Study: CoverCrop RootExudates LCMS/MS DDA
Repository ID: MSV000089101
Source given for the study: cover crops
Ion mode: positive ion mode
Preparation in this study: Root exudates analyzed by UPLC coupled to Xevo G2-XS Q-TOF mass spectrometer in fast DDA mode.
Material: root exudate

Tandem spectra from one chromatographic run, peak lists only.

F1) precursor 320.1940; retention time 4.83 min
productMz = [93.0746, 97.0756, 112.1137, 123.0812, 137.0587, 148.0806, 165.0914, 166.0859, 166.0983, 195.0893, 203.0319, 221.0365, 221.0470, 221.0553, 221.0664, 223.1521, 238.1118, 238.1567, 239.0482, 239.0651, 249.0949, 256.1984, 274.1989, 278.1919]
int = [2, 3, 2, 17, 4, 3, 100, 3, 13, 2, 5, 2, 7, 11, 4, 2, 5, 3, 2, 11, 2, 2, 3, 3]

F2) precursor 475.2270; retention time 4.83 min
productMz = [79.0551, 100.0598, 108.0436, 114.0937, 133.0643, 138.0910, 145.0324, 173.1218, 204.1064, 211.0706, 305.1637, 310.1624, 311.2265, 319.2341, 327.1519, 329.1902, 343.9665, 348.1431, 349.1451, 359.1176, 376.2230, 393.2435, 401.1025, 405.4040, 432.2983, 435.1297, 473.5458, 475.2199]
int = [38, 35, 20, 20, 23, 22, 39, 27, 20, 33, 17, 33, 24, 17, 35, 22, 26, 24, 28, 20, 27, 33, 28, 31, 21, 19, 19, 100]

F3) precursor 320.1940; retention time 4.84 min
productMz = [95.0823, 98.0969, 120.0842, 123.0795, 123.0860, 131.0211, 136.0653, 152.0650, 161.0314, 165.0926, 166.0938, 166.1069, 175.0490, 203.0354, 205.1711, 221.0437, 221.0561, 221.1331, 238.1530, 239.0637, 239.1728, 257.1637, 276.1039, 277.1412, 304.1484]
int = [2, 2, 3, 4, 6, 2, 2, 2, 2, 100, 2, 3, 3, 6, 5, 16, 8, 5, 2, 17, 3, 3, 3, 3, 2]

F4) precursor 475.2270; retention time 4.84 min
productMz = [136.0600, 173.1063, 219.0859, 236.1353, 245.0379, 251.1264, 256.9697, 287.1659, 305.1304, 305.1637, 311.0552, 311.1333, 312.1337, 329.1869, 331.2760, 339.7659, 343.1695, 361.2025, 373.1612, 403.1269, 411.2030, 416.2080, 422.2164, 429.1082, 457.2371, 458.2434, 460.1006, 475.2229]
int = [45, 87, 23, 22, 24, 29, 22, 26, 22, 49, 30, 21, 24, 22, 23, 26, 49, 24, 26, 34, 22, 26, 23, 29, 33, 30, 22, 100]

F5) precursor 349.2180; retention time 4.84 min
productMz = [107.0598, 109.1021, 147.1171, 149.0371, 149.0693, 149.0824, 167.0801, 167.0901, 185.0574, 204.1529, 206.1275, 227.0750, 229.1705, 231.1469, 231.1585, 249.1385, 249.1617, 250.1671, 253.0588, 267.1155, 269.1180, 277.2017, 290.2217, 306.1085, 306.1189, 308.1694, 331.2215, 331.2375]
int = [15, 3, 4, 6, 52, 11, 14, 4, 3, 5, 12, 4, 4, 11, 9, 3, 100, 4, 6, 6, 4, 4, 3, 8, 3, 4, 5, 7]

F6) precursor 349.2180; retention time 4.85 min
productMz = [83.0882, 100.0816, 107.0664, 116.0539, 117.0765, 129.0719, 147.0698, 149.0396, 149.0685, 149.0814, 167.0835, 174.1375, 188.1631, 231.1483, 232.1574, 249.1049, 249.1326, 249.1616, 249.1755, 250.1438, 250.1646, 262.0917, 267.1133, 267.1508, 267.1813, 308.1489, 308.1667, 349.2218]
int = [7, 8, 7, 10, 17, 8, 6, 7, 45, 8, 30, 8, 8, 25, 12, 7, 9, 100, 19, 8, 21, 7, 8, 6, 10, 9, 9, 12]

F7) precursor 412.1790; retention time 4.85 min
productMz = [93.0683, 98.0309, 100.1118, 101.0798, 104.1089, 114.0898, 121.0729, 134.0859, 178.0909, 189.0439, 192.1001, 209.1322, 209.1625, 210.1542, 213.1968, 216.7941, 220.1309, 224.1058, 257.1500, 272.1611, 309.2501, 326.1735, 340.2569, 358.2615, 384.1623, 394.1789, 395.1861, 412.1794]
int = [29, 29, 39, 33, 27, 52, 34, 32, 32, 29, 47, 37, 38, 37, 28, 44, 32, 46, 33, 32, 33, 91, 40, 29, 37, 29, 29, 100]

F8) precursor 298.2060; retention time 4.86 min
productMz = [79.0625, 81.0655, 84.0459, 88.0424, 93.0721, 103.0575, 105.0706, 112.1118, 121.1070, 123.0835, 137.1031, 152.1412, 153.1284, 163.1250, 170.1143, 171.1224, 177.1161, 180.1399, 181.1061, 181.1525, 189.0559, 198.1450, 198.1574, 199.1591, 252.2187, 253.1214, 265.1165, 280.2342]
int = [4, 4, 9, 7, 9, 4, 5, 7, 5, 6, 6, 8, 5, 7, 7, 7, 5, 100, 8, 13, 6, 30, 39, 4, 4, 5, 6, 6]

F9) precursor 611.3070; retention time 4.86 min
productMz = [120.0827, 122.9737, 200.0656, 253.0557, 271.2257, 282.1512, 310.2455, 339.1376, 349.1660, 357.0680, 365.2048, 377.1350, 384.1876, 390.1580, 421.3118, 422.1374, 439.1733, 461.2443, 462.2603, 482.0930, 490.1727, 508.1618, 521.1473, 523.9026, 530.0848, 540.2759, 563.8575, 593.6744]
int = [42, 75, 42, 38, 100, 42, 38, 75, 49, 48, 89, 54, 38, 49, 63, 60, 52, 43, 68, 51, 38, 40, 49, 40, 60, 51, 91, 52]

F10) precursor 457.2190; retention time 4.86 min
productMz = [86.1016, 112.1115, 116.0896, 133.0925, 149.0943, 152.0623, 185.1651, 186.1664, 212.0921, 220.1017, 226.7532, 254.1391, 268.1839, 275.1694, 287.0854, 309.1313, 317.1755, 337.2180, 357.0957, 364.2572, 375.1291, 379.2386, 398.1569, 411.1359, 422.2543, 439.2161, 440.1874, 441.1294]
int = [62, 82, 49, 44, 32, 100, 75, 41, 38, 46, 44, 42, 39, 31, 32, 47, 52, 38, 33, 34, 62, 37, 31, 47, 37, 66, 42, 50]

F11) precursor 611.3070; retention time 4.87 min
productMz = [101.1192, 120.0827, 218.1536, 266.1287, 274.1364, 283.1342, 294.9984, 322.1875, 327.1642, 370.1414, 383.1831, 418.2425, 441.2191, 456.2449, 463.1453, 489.3107, 511.7315, 537.2742, 555.2797, 563.8117, 565.2914, 571.2887, 590.2971, 593.2258, 594.3690, 595.2666, 600.2296, 611.3060]
int = [8, 6, 6, 6, 7, 6, 7, 12, 6, 8, 8, 7, 12, 8, 8, 15, 6, 8, 8, 8, 10, 7, 8, 14, 8, 19, 6, 100]

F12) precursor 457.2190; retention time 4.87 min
productMz = [89.0642, 91.0652, 113.1162, 131.0769, 149.0242, 153.1531, 171.1001, 193.0772, 200.1702, 213.1646, 251.1246, 254.1381, 260.1368, 275.0897, 275.1961, 276.2080, 291.1988, 295.1534, 296.1782, 317.1689, 324.1586, 335.0499, 342.1475, 376.2306, 398.2080, 416.1715, 417.2054, 440.2356]
int = [46, 58, 54, 66, 49, 70, 40, 48, 100, 45, 45, 75, 67, 69, 49, 98, 61, 61, 73, 57, 60, 51, 43, 52, 46, 60, 57, 78]

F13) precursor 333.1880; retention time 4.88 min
productMz = [123.0582, 151.0519, 169.0638, 205.1434, 233.1296, 251.0973, 251.1339, 251.1440, 251.1549, 252.1502, 276.1805, 290.1433, 316.2085]
int = [15, 100, 8, 3, 27, 2, 15, 18, 5, 5, 3, 4, 2]

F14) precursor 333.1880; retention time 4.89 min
productMz = [69.0380, 105.0090, 114.1003, 119.0558, 123.0531, 137.0944, 151.0507, 151.1258, 152.0553, 159.1128, 169.0610, 175.1415, 177.0221, 203.1069, 224.0768, 229.0551, 233.1303, 251.1404, 251.1525, 252.1496, 298.1809, 316.2238]
int = [3, 3, 3, 3, 6, 2, 100, 3, 6, 2, 11, 3, 3, 3, 2, 2, 35, 23, 5, 4, 2, 2]

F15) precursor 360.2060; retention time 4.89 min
productMz = [119.0504, 161.1361, 164.0794, 165.0932, 184.1423, 189.1296, 201.1255, 203.1397, 203.1473, 205.1216, 206.1363, 207.1380, 208.1028, 219.1373, 221.1554, 233.1098, 233.1243, 234.1332, 235.1445, 241.0748, 243.1423, 249.1523, 251.1288, 257.2329, 261.1871, 262.1412, 279.1353, 279.1749]
int = [35, 33, 45, 55, 33, 35, 34, 83, 89, 98, 60, 71, 84, 35, 44, 34, 100, 34, 34, 35, 30, 58, 58, 37, 45, 31, 35, 59]

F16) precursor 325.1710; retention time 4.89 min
productMz = [83.0894, 90.0170, 93.0713, 98.0594, 98.0650, 109.0971, 114.0976, 119.0862, 121.1070, 129.0754, 131.0917, 133.1004, 135.0809, 137.0835, 137.1024, 159.1163, 161.0971, 161.1052, 178.1217, 179.1036, 180.1098, 198.1506, 205.1644, 225.1608, 267.1306, 289.1966, 290.2115, 307.1921]
int = [8, 8, 15, 20, 14, 8, 11, 10, 15, 8, 18, 14, 9, 8, 20, 8, 10, 8, 9, 16, 8, 100, 12, 20, 13, 15, 8, 12]

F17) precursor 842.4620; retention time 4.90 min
productMz = [373.1424, 391.1380, 391.1552, 395.2647, 493.1136, 611.8670, 644.6274, 646.6730, 647.9001, 682.4102, 711.4178, 711.4460, 711.9175, 711.9405, 712.4313, 712.9417, 775.9300, 775.9537, 776.4341, 776.4584, 776.9584, 832.4326, 833.4398, 833.4709, 833.9468, 833.9689, 834.4626, 842.4661]
int = [4, 5, 9, 4, 4, 3, 3, 4, 3, 3, 5, 6, 5, 5, 4, 5, 4, 4, 5, 6, 4, 8, 5, 4, 5, 14, 5, 100]

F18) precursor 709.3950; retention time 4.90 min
productMz = [199.1894, 268.0634, 336.1679, 345.0207, 362.2076, 365.1947, 366.2027, 366.2234, 367.2099, 368.2003, 404.1284, 453.2233, 496.2482, 504.4807, 522.1637, 552.8318, 582.1368, 596.0117, 606.1255, 623.7949, 638.3597, 639.5673, 647.4147, 680.3749, 691.4058, 692.4136, 694.8994, 709.3889]
int = [6, 6, 4, 4, 8, 45, 15, 5, 100, 7, 7, 4, 4, 4, 5, 5, 4, 9, 4, 5, 5, 4, 4, 9, 7, 6, 4, 5]

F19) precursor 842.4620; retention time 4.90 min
productMz = [169.1016, 282.1874, 373.1392, 391.1434, 391.1541, 396.2781, 439.2466, 462.1779, 462.2023, 555.8480, 575.2803, 665.3586, 682.4208, 711.4243, 711.9257, 712.4368, 712.9542, 719.4321, 775.9413, 776.4529, 776.9307, 776.9539, 823.3919, 833.4683, 833.9631, 833.9914, 834.4648, 842.4670]
int = [3, 3, 2, 2, 7, 4, 3, 4, 3, 2, 2, 2, 2, 9, 9, 2, 2, 2, 11, 8, 4, 6, 2, 6, 6, 3, 3, 100]

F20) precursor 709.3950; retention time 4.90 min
productMz = [122.0726, 149.0737, 152.0344, 256.1335, 285.1536, 337.1876, 365.2061, 366.1929, 366.2639, 367.2009, 367.2111, 367.2338, 368.2064, 463.2612, 471.8322, 481.2614, 491.0542, 510.3283, 519.6918, 520.1851, 525.3218, 574.3259, 575.3005, 601.1375, 613.2970, 678.2357, 692.2534, 692.8461]
int = [8, 21, 7, 6, 7, 7, 100, 13, 7, 20, 70, 10, 13, 7, 8, 7, 8, 7, 7, 9, 10, 7, 13, 7, 11, 9, 7, 32]

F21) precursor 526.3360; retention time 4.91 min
productMz = [121.0259, 182.1629, 214.1531, 241.1485, 269.0162, 274.1369, 293.1771, 294.0996, 308.1966, 328.2883, 329.2951, 336.2253, 346.2930, 346.3051, 347.2705, 347.2875, 347.2999, 364.3053, 365.2933, 365.3044, 365.3213, 382.9476, 406.3198, 423.2138, 508.2666, 508.3435, 508.3571, 510.2567]
int = [4, 3, 3, 5, 3, 7, 12, 3, 5, 10, 4, 7, 15, 7, 4, 4, 6, 100, 5, 12, 10, 6, 4, 4, 6, 4, 4, 5]

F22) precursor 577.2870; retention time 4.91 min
productMz = [103.0796, 132.0469, 166.1276, 174.0265, 177.1131, 194.0861, 211.0687, 263.1549, 292.1696, 314.2429, 392.2408, 396.0043, 401.2025, 410.2569, 411.2509, 425.2602, 428.2638, 429.2682, 443.9439, 446.2757, 485.0039, 496.7311, 500.1689, 504.7757, 517.2892, 536.1719, 550.3051, 556.8438]
int = [21, 12, 20, 12, 15, 13, 20, 18, 22, 12, 14, 17, 20, 16, 15, 15, 100, 23, 18, 17, 14, 12, 18, 12, 31, 13, 13, 12]

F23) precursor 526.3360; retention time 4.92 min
productMz = [74.0623, 108.0477, 119.0435, 149.0699, 266.2067, 266.2187, 271.1231, 292.2766, 293.1759, 294.1797, 302.1608, 328.2809, 328.2945, 346.2964, 347.3040, 357.1716, 364.3065, 365.3210, 377.1090, 397.2264, 415.2322, 464.1475, 490.2732, 508.2393, 508.3412, 508.3564, 509.0933, 509.3353]
int = [5, 6, 4, 5, 5, 6, 4, 7, 5, 8, 4, 5, 19, 58, 14, 5, 100, 27, 4, 4, 9, 7, 5, 6, 11, 6, 5, 7]

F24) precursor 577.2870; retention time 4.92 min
productMz = [99.0889, 103.0729, 103.0798, 112.1154, 122.0675, 133.0830, 156.0340, 164.1232, 191.1316, 228.1621, 247.1367, 254.1861, 293.1690, 326.2323, 346.1929, 376.1185, 392.2512, 407.2614, 410.2434, 411.2473, 428.1661, 428.2643, 429.2705, 446.1932, 480.6682, 539.7131, 559.2438, 559.2992]
int = [19, 16, 13, 11, 8, 12, 9, 7, 7, 7, 7, 9, 9, 11, 21, 16, 16, 7, 14, 9, 21, 100, 15, 8, 21, 9, 9, 12]

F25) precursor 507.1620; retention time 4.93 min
productMz = [125.1125, 155.1233, 157.0660, 162.0541, 164.1178, 182.0863, 196.1609, 208.1012, 229.1165, 251.2930, 261.1091, 289.1955, 291.1208, 309.1680, 316.1901, 374.1719, 393.2140, 447.2178, 449.2562, 462.3193, 463.2650, 477.2613, 477.2795, 487.6571, 489.2237, 489.2647, 490.3232, 507.1551]
int = [22, 30, 27, 35, 23, 24, 34, 38, 27, 38, 22, 37, 28, 25, 24, 58, 100, 26, 47, 28, 26, 53, 58, 27, 22, 31, 24, 88]

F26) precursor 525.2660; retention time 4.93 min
productMz = [107.0475, 112.1197, 123.0560, 155.0907, 156.0845, 223.0761, 280.1739, 281.1860, 282.1878, 303.1628, 328.2898, 346.2958, 346.3087, 363.2209, 364.3076, 365.1392, 389.1321, 389.8040, 395.8293, 428.1541, 446.4188, 454.3400, 462.1681, 479.2299, 490.2205, 499.7527, 504.1589, 507.1849]
int = [31, 38, 69, 52, 54, 34, 27, 34, 34, 26, 45, 82, 57, 32, 100, 33, 40, 28, 55, 31, 34, 58, 27, 41, 33, 30, 31, 37]

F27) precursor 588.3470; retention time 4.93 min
productMz = [104.1046, 171.0911, 226.1510, 244.1563, 245.1416, 277.1584, 295.0719, 303.1340, 329.0739, 376.4526, 380.2592, 389.1977, 419.1743, 439.1883, 449.2408, 464.3071, 498.0794, 502.3116, 512.3325, 516.3448, 532.7576, 535.3514, 547.1478, 551.1904, 552.3552, 562.1841, 570.3563, 588.3461]
int = [33, 37, 46, 66, 23, 25, 25, 23, 51, 25, 27, 39, 23, 82, 46, 29, 25, 39, 29, 43, 35, 29, 29, 29, 100, 24, 35, 94]

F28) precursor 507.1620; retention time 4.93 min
productMz = [109.0664, 125.0887, 129.0999, 132.0545, 171.0775, 177.1332, 208.1084, 213.1003, 215.1443, 238.1121, 256.1015, 268.1040, 274.1698, 280.1729, 291.1519, 316.1205, 316.1918, 328.0827, 342.0911, 352.1985, 378.1840, 384.1500, 393.2119, 394.0543, 418.1665, 429.1535, 461.1382, 468.7356]
int = [38, 40, 33, 76, 37, 74, 38, 40, 39, 64, 52, 32, 77, 34, 32, 32, 33, 38, 43, 34, 35, 33, 100, 32, 59, 34, 34, 34]

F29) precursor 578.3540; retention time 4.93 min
productMz = [89.0626, 103.0761, 103.0808, 133.0885, 147.1008, 199.0793, 264.2112, 293.1550, 309.1900, 317.1256, 331.0858, 346.1916, 349.2546, 378.1771, 384.1688, 407.2328, 411.2580, 428.2525, 429.1733, 429.2597, 429.2805, 438.1968, 450.1572, 505.2899, 536.2242, 542.8440, 560.2555, 561.3376]
int = [86, 52, 28, 100, 64, 23, 21, 23, 39, 22, 17, 18, 25, 54, 20, 29, 21, 23, 25, 81, 78, 21, 23, 19, 21, 18, 21, 23]

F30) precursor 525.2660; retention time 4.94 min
productMz = [81.0339, 86.0947, 123.0468, 128.0714, 131.1177, 143.0492, 151.1086, 174.0770, 203.0390, 220.1136, 243.1070, 279.2058, 281.0830, 339.1742, 364.3095, 370.0399, 381.3093, 399.1786, 412.2191, 414.1328, 434.1986, 443.9316, 457.1010, 463.3173, 480.1859, 485.2365, 489.1055, 525.2657]
int = [14, 14, 12, 13, 12, 12, 23, 13, 17, 14, 26, 12, 17, 14, 93, 15, 14, 27, 13, 13, 23, 17, 24, 43, 18, 15, 13, 100]

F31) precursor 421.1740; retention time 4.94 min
productMz = [83.0861, 100.1097, 125.0991, 142.1230, 143.1174, 146.0842, 149.0246, 149.0337, 184.0871, 192.0766, 207.0669, 224.1281, 224.1986, 225.2113, 229.0517, 230.0544, 241.2206, 241.2299, 242.2227, 242.2398, 252.0952, 321.2174, 323.2220, 323.2336, 323.2468, 362.2888, 381.1781, 404.3106]
int = [13, 38, 28, 31, 11, 11, 52, 17, 16, 12, 33, 66, 94, 16, 27, 16, 62, 100, 16, 19, 13, 29, 29, 53, 47, 29, 17, 12]

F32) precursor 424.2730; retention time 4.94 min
productMz = [89.0652, 95.0850, 126.1297, 127.1314, 140.1055, 143.0867, 158.1170, 224.1406, 226.1433, 240.1956, 241.1977, 278.1119, 289.1117, 290.2242, 314.1625, 334.2328, 342.2053, 347.1568, 365.1696, 366.1817, 383.1729, 389.2127, 407.1704, 407.1999, 407.2515, 409.2243, 424.2741]
int = [2, 3, 7, 3, 2, 2, 9, 2, 2, 100, 5, 2, 2, 4, 2, 2, 2, 2, 4, 2, 7, 3, 2, 2, 3, 2, 6]

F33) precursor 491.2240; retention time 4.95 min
productMz = [70.0703, 123.0901, 150.0836, 152.0412, 159.0850, 163.1145, 166.0933, 187.0885, 215.1143, 228.1599, 275.1295, 306.2218, 329.1726, 331.1822, 331.6518, 343.0276, 351.1642, 362.1450, 367.1509, 399.2717, 404.1617, 427.7926, 445.1197, 447.7242, 456.4071, 471.1799, 471.1993, 473.2448]
int = [50, 89, 84, 100, 50, 50, 80, 79, 46, 55, 59, 66, 50, 70, 46, 54, 50, 46, 52, 46, 54, 59, 52, 68, 62, 73, 52, 100]

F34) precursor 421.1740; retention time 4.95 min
productMz = [100.1113, 100.1167, 124.1175, 132.0460, 140.1129, 149.0185, 149.0267, 170.0483, 171.0062, 185.1523, 207.0702, 222.1190, 223.1525, 224.1217, 224.1366, 224.2019, 229.0406, 229.0567, 230.0520, 241.2288, 303.1971, 304.0835, 323.2356, 362.2881, 380.1843, 403.1244, 404.2876, 421.1768]
int = [19, 13, 8, 5, 4, 6, 7, 6, 7, 4, 9, 5, 12, 6, 25, 44, 11, 12, 5, 100, 5, 5, 14, 10, 7, 10, 8, 20]

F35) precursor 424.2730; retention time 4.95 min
productMz = [105.0691, 120.0789, 126.1206, 126.1298, 127.1350, 140.1053, 158.1173, 196.1768, 224.2064, 237.1405, 240.1955, 240.2063, 241.1976, 243.1678, 244.1630, 249.0461, 251.1157, 274.1317, 274.8367, 289.0490, 299.2337, 326.1467, 343.1166, 365.1616, 383.1774, 384.1778, 407.2740, 424.2676]
int = [7, 5, 8, 46, 5, 5, 14, 7, 5, 6, 100, 71, 17, 5, 5, 5, 5, 5, 4, 6, 5, 5, 8, 6, 18, 6, 5, 13]

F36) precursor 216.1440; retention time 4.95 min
productMz = [81.0730, 92.9063, 96.9427, 96.9689, 119.0905, 131.0868, 141.0689, 142.0740, 145.0629, 147.0990, 147.1065, 156.0832, 158.0585, 158.0979, 160.1097, 161.1254, 162.0437, 168.0933, 171.1062, 172.0823, 172.1150, 174.0913, 175.0713, 187.1335, 199.1502, 200.1413, 200.1506, 201.1549]
int = [34, 39, 51, 100, 44, 28, 30, 28, 28, 48, 32, 28, 31, 89, 41, 30, 29, 60, 33, 32, 28, 39, 41, 59, 32, 55, 33, 54]

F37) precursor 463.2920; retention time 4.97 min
productMz = [83.0552, 84.0506, 136.0626, 147.0482, 159.1139, 161.0710, 177.1012, 212.0353, 245.1842, 249.2140, 257.2022, 280.2182, 285.0850, 300.1207, 309.2285, 325.2248, 331.1130, 333.0774, 346.2040, 350.2318, 355.6684, 396.1450, 404.2229, 405.7723, 423.2359, 428.2215, 445.2460, 448.2442]
int = [47, 30, 100, 30, 53, 27, 57, 27, 25, 27, 34, 35, 34, 37, 62, 29, 25, 26, 26, 38, 31, 42, 37, 26, 36, 36, 51, 30]

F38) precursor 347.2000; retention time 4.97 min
productMz = [117.0749, 121.0752, 121.0837, 127.1218, 137.0757, 142.9069, 149.0344, 152.0996, 165.0709, 165.0785, 167.0491, 201.1013, 225.0808, 247.0999, 247.1459, 249.1218, 249.1314, 256.2041, 259.1091, 265.1531, 265.1667, 266.1682, 284.1770, 301.2006, 302.2245, 307.1539, 330.2062, 347.2048]
int = [13, 39, 36, 12, 27, 18, 17, 12, 70, 19, 12, 15, 21, 13, 73, 20, 20, 20, 15, 100, 41, 29, 12, 14, 14, 79, 26, 64]

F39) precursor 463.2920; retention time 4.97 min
productMz = [81.0681, 95.0835, 100.1117, 112.1129, 116.0687, 130.0558, 138.0532, 141.0721, 146.1067, 159.0804, 204.0956, 205.0297, 214.1251, 221.1188, 224.9605, 245.1500, 281.1145, 312.1768, 320.1162, 320.1281, 321.2378, 332.1158, 333.8615, 354.1861, 382.2126, 419.1272, 421.2004, 446.2642]
int = [59, 34, 49, 42, 34, 40, 50, 44, 59, 40, 38, 90, 36, 45, 44, 37, 36, 36, 44, 40, 38, 48, 100, 36, 78, 41, 51, 55]

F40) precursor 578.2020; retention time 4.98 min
productMz = [109.0271, 125.1017, 132.0481, 133.1041, 171.0786, 215.1464, 221.1181, 230.1495, 303.1328, 350.0947, 383.1635, 419.0529, 429.1671, 429.1838, 437.4469, 446.1948, 456.1837, 456.2031, 467.2878, 481.2708, 489.0713, 494.2289, 510.3416, 535.2775, 538.2067, 559.2074, 560.2552, 561.3495]
int = [47, 35, 29, 34, 29, 78, 41, 37, 30, 32, 33, 40, 100, 62, 33, 33, 98, 56, 41, 46, 31, 37, 40, 56, 29, 70, 41, 30]

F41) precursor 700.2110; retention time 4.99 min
productMz = [86.0935, 177.1174, 210.0924, 255.1778, 269.0615, 325.1199, 371.1581, 386.1497, 422.1430, 438.4125, 486.1328, 486.8963, 503.0010, 509.1990, 551.1814, 552.2053, 555.5757, 571.3125, 576.7563, 578.1841, 585.6814, 603.2634, 615.2297, 635.8257, 657.3362, 673.2214, 682.4155, 700.2191]
int = [7, 7, 7, 10, 7, 20, 7, 12, 7, 11, 8, 7, 7, 8, 9, 7, 9, 7, 11, 9, 28, 8, 9, 17, 7, 7, 9, 100]

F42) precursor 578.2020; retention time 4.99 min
productMz = [87.1037, 110.0251, 132.0225, 177.1189, 230.1667, 233.2086, 234.0616, 237.1225, 245.1340, 259.2622, 301.0797, 327.2260, 367.8947, 387.1204, 395.2008, 403.0231, 418.2529, 429.1741, 429.1907, 447.1278, 463.2545, 483.2414, 496.2642, 519.6538, 544.1606, 561.2083, 569.1521, 570.9193]
int = [35, 24, 25, 30, 25, 67, 32, 28, 28, 25, 22, 89, 35, 25, 22, 28, 28, 57, 62, 37, 35, 27, 33, 100, 23, 34, 27, 32]

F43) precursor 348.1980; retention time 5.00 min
productMz = [109.0821, 112.1163, 122.0709, 134.0956, 135.0849, 149.0275, 149.0348, 149.0424, 167.0467, 168.0477, 185.0912, 188.1372, 195.0376, 205.0166, 220.1441, 232.0989, 248.1422, 249.1247, 250.1190, 250.1434, 265.1660, 266.1595, 266.1847, 267.1754, 303.2076, 307.1501, 309.1642, 331.2161]
int = [7, 6, 4, 4, 4, 6, 7, 6, 27, 4, 5, 4, 4, 4, 5, 6, 4, 100, 7, 13, 6, 6, 8, 13, 4, 21, 5, 6]

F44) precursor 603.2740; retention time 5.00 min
productMz = [82.0274, 121.0262, 140.0760, 203.0823, 293.9966, 296.0793, 296.1476, 309.2204, 317.1811, 351.1937, 355.0710, 361.1820, 402.1488, 406.1588, 412.1878, 424.2246, 435.1774, 442.2321, 455.0984, 461.0316, 484.9383, 489.0720, 501.2876, 523.2067, 543.2063, 544.1703, 581.5732, 589.6460]
int = [63, 57, 84, 51, 71, 59, 75, 57, 76, 73, 51, 61, 65, 51, 53, 100, 57, 65, 94, 59, 96, 57, 61, 57, 67, 71, 86, 71]

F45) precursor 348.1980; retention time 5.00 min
productMz = [114.0911, 119.0833, 122.0834, 124.0520, 138.1362, 149.0315, 149.0400, 150.0189, 159.1176, 166.0690, 167.0420, 184.0702, 185.0908, 203.0926, 209.2188, 218.1599, 221.0887, 232.0979, 248.1328, 248.1454, 249.1221, 249.1375, 250.1260, 266.1825, 267.1744, 289.1574, 291.1559, 307.1568]
int = [9, 11, 6, 6, 12, 11, 23, 8, 9, 6, 10, 7, 7, 20, 5, 9, 8, 7, 13, 8, 100, 20, 6, 9, 21, 12, 7, 25]

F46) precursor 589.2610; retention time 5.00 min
productMz = [89.0752, 103.0462, 104.1051, 132.0465, 137.0494, 147.0830, 166.0516, 184.1365, 217.1206, 245.1447, 259.1517, 275.1953, 277.2347, 305.1217, 311.1485, 330.9847, 364.1226, 389.2279, 411.1501, 436.3191, 441.1605, 456.2950, 484.0890, 531.2503, 554.3766, 557.3640, 567.6754, 571.3249]
int = [50, 48, 41, 71, 34, 43, 44, 33, 61, 90, 40, 46, 41, 54, 64, 37, 40, 34, 33, 61, 44, 40, 51, 100, 40, 40, 34, 71]

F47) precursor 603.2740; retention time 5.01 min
productMz = [118.0978, 145.0248, 171.0756, 183.1164, 224.0856, 230.1618, 239.0781, 263.9601, 341.6608, 405.2056, 411.1114, 416.0769, 433.0354, 443.2557, 448.0865, 453.2158, 455.2017, 485.8322, 504.0668, 538.1701, 563.1838, 570.0222, 571.2428, 585.2665, 586.2713, 586.3875, 594.2388, 596.7072]
int = [39, 35, 48, 43, 35, 43, 32, 33, 33, 38, 39, 37, 69, 42, 36, 37, 80, 33, 33, 33, 46, 33, 45, 71, 46, 69, 39, 100]

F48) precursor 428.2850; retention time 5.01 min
productMz = [114.0924, 121.1032, 131.1145, 138.1405, 149.0614, 156.1363, 179.0696, 193.1790, 196.0972, 211.0662, 212.1347, 217.0822, 226.1953, 227.1786, 228.1745, 244.2042, 246.0903, 257.0931, 257.1165, 267.1222, 268.1612, 279.2073, 285.2036, 296.1438, 369.1386, 370.1003, 383.1830, 410.2918]
int = [100, 6, 6, 14, 9, 6, 12, 6, 7, 15, 7, 5, 17, 55, 16, 23, 6, 6, 8, 13, 6, 17, 6, 5, 8, 18, 48, 9]

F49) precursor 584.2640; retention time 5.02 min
productMz = [158.1236, 182.0878, 184.0731, 184.0840, 185.0770, 196.1727, 259.1225, 275.2140, 284.2210, 291.1873, 328.1023, 338.1844, 342.0957, 354.2002, 378.3199, 390.0888, 392.2534, 435.2289, 452.2956, 470.0929, 472.7727, 485.1615, 521.2976, 525.1069, 562.3679, 567.2432, 567.6909, 584.2697]
int = [8, 8, 100, 46, 10, 9, 9, 11, 9, 9, 10, 10, 7, 11, 9, 7, 8, 9, 14, 7, 14, 10, 13, 13, 10, 13, 12, 29]

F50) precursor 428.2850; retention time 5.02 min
productMz = [83.0891, 85.0671, 114.0920, 114.0989, 125.0654, 155.0653, 167.1308, 207.1959, 211.1544, 226.1923, 227.1761, 227.1860, 228.1658, 241.0753, 255.1759, 257.1732, 264.2256, 274.0491, 279.2048, 282.1747, 314.1039, 315.0698, 327.1758, 383.1732, 383.1884, 389.1519, 403.2062, 406.2639]
int = [9, 7, 100, 37, 7, 7, 8, 14, 7, 7, 53, 32, 7, 17, 9, 9, 9, 9, 11, 8, 11, 10, 8, 38, 22, 13, 9, 9]

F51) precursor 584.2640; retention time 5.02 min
productMz = [104.1052, 133.0932, 184.0745, 218.1582, 240.1308, 274.1655, 284.1317, 289.1660, 291.0889, 327.0905, 341.2458, 347.1909, 359.6932, 369.1768, 382.2086, 407.7000, 414.1264, 419.1900, 422.1711, 426.6585, 442.2961, 448.1567, 451.8394, 459.7471, 527.3964, 541.2274, 567.2700, 575.2552]
int = [6, 7, 100, 5, 5, 7, 7, 5, 5, 6, 16, 7, 6, 5, 5, 5, 5, 5, 5, 5, 5, 6, 6, 9, 5, 7, 5, 7]
